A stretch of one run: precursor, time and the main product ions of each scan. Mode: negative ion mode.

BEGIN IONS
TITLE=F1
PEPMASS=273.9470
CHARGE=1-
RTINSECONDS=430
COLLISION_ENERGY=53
69.422 2
78.919 2
80.917 100
86.228 2
192.583 2
208.369 2
END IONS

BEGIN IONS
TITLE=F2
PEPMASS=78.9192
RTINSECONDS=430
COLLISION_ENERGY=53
78.919 100
END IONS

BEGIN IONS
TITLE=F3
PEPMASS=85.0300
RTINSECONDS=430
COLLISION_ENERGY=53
51.943 79
59.393 76
62.549 74
67.871 100
78.805 86
END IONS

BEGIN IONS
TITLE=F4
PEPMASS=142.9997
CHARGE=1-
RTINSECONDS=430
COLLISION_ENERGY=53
91.989 100
96.113 82
141.083 77
141.173 91
END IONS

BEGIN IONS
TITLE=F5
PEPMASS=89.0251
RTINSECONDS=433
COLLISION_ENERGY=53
64.081 2
70.748 2
71.014 2
77.650 2
89.025 100
END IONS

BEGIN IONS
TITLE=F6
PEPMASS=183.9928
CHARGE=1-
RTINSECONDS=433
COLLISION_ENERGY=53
68.996 100
69.999 44
91.989 6
91.994 8
96.036 6
112.987 12
113.991 20
END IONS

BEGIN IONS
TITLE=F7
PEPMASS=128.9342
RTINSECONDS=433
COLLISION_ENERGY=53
67.019 18
76.970 18
84.944 100
91.991 29
END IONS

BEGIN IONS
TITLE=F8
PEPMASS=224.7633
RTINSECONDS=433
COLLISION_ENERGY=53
55.021 5
58.911 4
61.941 5
78.919 24
80.917 100
199.243 7
219.977 6
224.764 47
END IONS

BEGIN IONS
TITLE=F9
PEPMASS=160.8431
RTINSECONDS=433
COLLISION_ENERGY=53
64.070 44
68.928 47
91.991 100
160.843 89
END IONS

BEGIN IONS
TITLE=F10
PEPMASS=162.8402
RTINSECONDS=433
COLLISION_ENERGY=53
57.518 77
152.324 100
END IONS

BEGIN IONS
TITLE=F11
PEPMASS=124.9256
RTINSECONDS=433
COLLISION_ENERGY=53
50.465 4
58.370 5
66.341 7
78.919 100
83.230 6
91.989 8
91.994 6
118.754 6
END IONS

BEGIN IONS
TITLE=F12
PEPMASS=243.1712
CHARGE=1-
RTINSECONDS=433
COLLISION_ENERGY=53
61.024 42
66.035 40
91.991 100
106.891 42
139.884 51
243.172 63
END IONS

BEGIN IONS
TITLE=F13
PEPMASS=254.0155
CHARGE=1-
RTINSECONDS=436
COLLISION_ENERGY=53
61.988 100
END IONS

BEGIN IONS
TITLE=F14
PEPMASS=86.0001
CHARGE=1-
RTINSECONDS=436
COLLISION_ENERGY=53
53.458 7
54.564 6
57.001 7
61.435 6
86.000 100
END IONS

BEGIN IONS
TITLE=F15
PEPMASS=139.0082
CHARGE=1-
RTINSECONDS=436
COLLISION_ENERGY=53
60.077 4
79.958 5
80.966 100
91.989 10
91.994 6
98.080 7
126.152 5
END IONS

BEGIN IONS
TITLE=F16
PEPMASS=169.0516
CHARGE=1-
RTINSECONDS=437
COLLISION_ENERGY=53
58.637 36
73.306 43
88.036 37
88.062 45
91.991 100
END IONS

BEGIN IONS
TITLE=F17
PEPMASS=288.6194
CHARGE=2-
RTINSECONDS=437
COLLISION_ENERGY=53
54.426 10
57.151 11
60.496 9
68.674 11
79.958 59
91.993 28
94.541 11
96.961 100
126.563 12
158.700 12
160.820 12
277.457 12
288.620 20
492.582 14
END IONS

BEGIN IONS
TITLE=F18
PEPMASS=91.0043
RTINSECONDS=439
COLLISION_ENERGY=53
72.037 100
END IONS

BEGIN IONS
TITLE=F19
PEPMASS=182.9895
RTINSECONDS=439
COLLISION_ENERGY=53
68.996 100
112.987 26
END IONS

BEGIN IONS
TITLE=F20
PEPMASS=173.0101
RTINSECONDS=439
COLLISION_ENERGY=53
56.623 49
73.967 43
91.992 100
143.000 55
END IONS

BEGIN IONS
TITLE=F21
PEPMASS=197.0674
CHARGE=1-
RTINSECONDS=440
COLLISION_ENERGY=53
54.082 50
59.014 74
67.889 59
80.965 70
91.990 100
123.146 62
151.062 73
END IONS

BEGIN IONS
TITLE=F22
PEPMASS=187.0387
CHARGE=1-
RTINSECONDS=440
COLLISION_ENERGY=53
52.040 38
59.903 45
91.992 100
92.044 52
END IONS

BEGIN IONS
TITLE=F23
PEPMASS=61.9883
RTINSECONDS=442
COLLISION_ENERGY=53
61.988 100
END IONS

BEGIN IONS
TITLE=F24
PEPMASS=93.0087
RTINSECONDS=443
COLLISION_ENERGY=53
65.015 100
69.935 33
70.041 33
93.010 77
END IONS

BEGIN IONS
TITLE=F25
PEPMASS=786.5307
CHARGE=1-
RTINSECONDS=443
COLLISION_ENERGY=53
78.959 100
91.990 3
96.971 2
123.000 1
152.997 7
279.234 3
283.265 18
337.893 2
780.073 2
786.533 11
END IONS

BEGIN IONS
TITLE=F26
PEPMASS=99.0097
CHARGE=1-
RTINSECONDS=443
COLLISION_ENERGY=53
50.048 26
71.014 61
91.992 100
97.041 32
END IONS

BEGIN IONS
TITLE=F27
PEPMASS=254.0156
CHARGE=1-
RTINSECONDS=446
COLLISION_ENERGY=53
61.988 100
62.986 5
78.996 4
81.114 4
116.930 4
END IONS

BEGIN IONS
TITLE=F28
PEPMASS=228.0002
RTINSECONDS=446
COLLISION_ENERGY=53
52.692 46
72.044 58
73.862 47
74.526 51
89.726 49
91.990 100
163.783 64
END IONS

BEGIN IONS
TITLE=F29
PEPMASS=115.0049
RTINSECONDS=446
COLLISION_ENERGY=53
51.552 28
51.922 32
61.218 35
69.697 32
71.014 100
73.410 33
89.587 34
95.516 42
END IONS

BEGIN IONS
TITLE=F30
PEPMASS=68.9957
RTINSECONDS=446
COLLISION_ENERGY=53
51.854 100
END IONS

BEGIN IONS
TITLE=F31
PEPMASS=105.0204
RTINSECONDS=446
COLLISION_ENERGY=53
52.919 18
59.014 36
72.993 35
75.009 36
91.989 14
94.088 13
105.021 100
END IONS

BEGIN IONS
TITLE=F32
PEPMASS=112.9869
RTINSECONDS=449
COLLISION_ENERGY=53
68.996 100
112.987 4
END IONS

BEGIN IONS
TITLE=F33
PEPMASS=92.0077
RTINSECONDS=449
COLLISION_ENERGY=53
50.995 77
51.700 95
56.512 94
60.446 100
END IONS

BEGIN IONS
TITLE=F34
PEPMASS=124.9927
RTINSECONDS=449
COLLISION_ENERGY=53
61.988 3
74.970 1
79.958 100
94.982 16
106.982 6
124.993 36
END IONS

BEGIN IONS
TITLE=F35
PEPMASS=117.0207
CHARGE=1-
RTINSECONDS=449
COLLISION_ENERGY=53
73.030 100
91.992 18
99.010 9
117.021 21
END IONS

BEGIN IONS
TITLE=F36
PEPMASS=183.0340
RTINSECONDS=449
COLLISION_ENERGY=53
68.996 100
80.966 4
112.987 26
END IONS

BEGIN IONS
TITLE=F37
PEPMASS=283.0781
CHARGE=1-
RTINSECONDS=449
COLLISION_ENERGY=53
58.070 4
61.988 100
91.994 5
208.842 4
END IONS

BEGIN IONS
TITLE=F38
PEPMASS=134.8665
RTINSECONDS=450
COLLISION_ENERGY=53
59.052 6
61.035 7
65.015 11
65.020 7
89.025 15
92.026 25
134.867 100
END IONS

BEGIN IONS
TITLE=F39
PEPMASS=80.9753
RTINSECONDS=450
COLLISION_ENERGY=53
61.098 93
72.728 95
77.781 100
END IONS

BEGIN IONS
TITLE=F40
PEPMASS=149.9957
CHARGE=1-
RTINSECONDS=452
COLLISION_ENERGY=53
53.584 41
88.263 43
93.543 49
103.246 46
106.006 99
146.280 46
149.996 100
END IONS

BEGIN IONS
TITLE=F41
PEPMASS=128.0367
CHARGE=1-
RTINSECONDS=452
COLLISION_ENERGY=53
78.026 7
79.992 7
91.992 22
128.037 100
END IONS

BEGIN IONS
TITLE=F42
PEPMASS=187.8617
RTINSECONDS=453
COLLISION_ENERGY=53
61.988 100
82.897 13
83.920 13
90.875 14
141.869 77
159.880 54
179.178 12
185.082 11
END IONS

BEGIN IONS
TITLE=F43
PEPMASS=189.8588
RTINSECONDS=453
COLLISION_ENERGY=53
61.988 100
89.078 27
143.867 78
161.877 69
END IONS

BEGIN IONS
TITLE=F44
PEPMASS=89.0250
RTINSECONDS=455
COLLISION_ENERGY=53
53.353 2
55.221 2
67.668 2
71.226 2
85.276 2
85.992 2
89.025 100
END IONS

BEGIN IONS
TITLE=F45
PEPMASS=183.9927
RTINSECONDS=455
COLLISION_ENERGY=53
68.996 100
69.999 50
91.992 33
112.987 10
113.990 23
163.934 6
END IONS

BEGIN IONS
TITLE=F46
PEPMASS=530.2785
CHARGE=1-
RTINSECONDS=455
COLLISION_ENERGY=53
59.034 6
79.958 100
80.958 3
80.966 12
87.891 3
91.993 3
106.982 9
116.080 3
124.009 7
289.287 3
337.269 3
363.905 4
END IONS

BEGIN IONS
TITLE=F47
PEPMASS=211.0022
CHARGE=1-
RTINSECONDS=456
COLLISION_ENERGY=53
59.014 34
87.009 100
91.991 45
175.025 42
END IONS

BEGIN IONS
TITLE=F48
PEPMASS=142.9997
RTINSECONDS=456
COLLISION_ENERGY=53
88.923 23
91.987 48
91.993 100
125.071 25
END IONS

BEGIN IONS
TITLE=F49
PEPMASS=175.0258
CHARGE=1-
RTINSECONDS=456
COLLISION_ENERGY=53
51.516 81
55.557 80
72.949 76
75.535 87
88.013 97
91.989 100
103.560 77
165.710 86
END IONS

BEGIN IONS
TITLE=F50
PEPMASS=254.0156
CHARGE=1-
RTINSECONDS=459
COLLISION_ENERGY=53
61.988 100
END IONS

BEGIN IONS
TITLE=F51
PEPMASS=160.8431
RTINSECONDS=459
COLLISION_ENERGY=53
51.488 11
59.332 13
62.368 14
65.771 16
88.754 15
91.991 24
120.739 16
160.844 100
END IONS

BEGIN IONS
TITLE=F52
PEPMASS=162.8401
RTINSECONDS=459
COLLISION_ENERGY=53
53.202 13
54.376 12
58.754 12
59.845 12
86.327 13
91.992 51
120.316 17
137.027 14
162.841 100
END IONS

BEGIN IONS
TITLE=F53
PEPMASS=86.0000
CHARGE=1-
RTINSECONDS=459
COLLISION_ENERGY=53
53.352 9
86.000 100
END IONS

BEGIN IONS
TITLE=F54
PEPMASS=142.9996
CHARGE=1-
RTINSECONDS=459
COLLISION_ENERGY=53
67.094 82
118.072 100
138.043 100
END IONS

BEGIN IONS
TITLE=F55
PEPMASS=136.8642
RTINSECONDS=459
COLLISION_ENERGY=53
65.999 15
73.045 14
86.865 13
91.991 15
105.995 12
132.136 13
136.864 100
END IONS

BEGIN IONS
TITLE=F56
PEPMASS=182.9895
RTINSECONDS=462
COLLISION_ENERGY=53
68.996 100
112.987 25
END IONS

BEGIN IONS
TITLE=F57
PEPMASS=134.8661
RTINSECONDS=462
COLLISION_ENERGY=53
65.015 13
91.991 7
92.026 30
134.867 100
END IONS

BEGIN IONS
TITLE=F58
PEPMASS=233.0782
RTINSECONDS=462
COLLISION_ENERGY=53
87.057 86
99.057 100
100.927 62
111.024 53
115.054 65
148.935 63
218.873 57
END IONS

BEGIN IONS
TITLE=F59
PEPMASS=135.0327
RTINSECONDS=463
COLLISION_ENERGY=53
65.015 32
91.989 32
91.994 31
92.026 95
132.030 29
135.033 100
END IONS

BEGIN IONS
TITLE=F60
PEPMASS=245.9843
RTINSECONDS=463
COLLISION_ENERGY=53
61.988 100
91.988 17
91.994 16
97.057 7
END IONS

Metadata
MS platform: Thermo Q Exactive Orbitrap
Study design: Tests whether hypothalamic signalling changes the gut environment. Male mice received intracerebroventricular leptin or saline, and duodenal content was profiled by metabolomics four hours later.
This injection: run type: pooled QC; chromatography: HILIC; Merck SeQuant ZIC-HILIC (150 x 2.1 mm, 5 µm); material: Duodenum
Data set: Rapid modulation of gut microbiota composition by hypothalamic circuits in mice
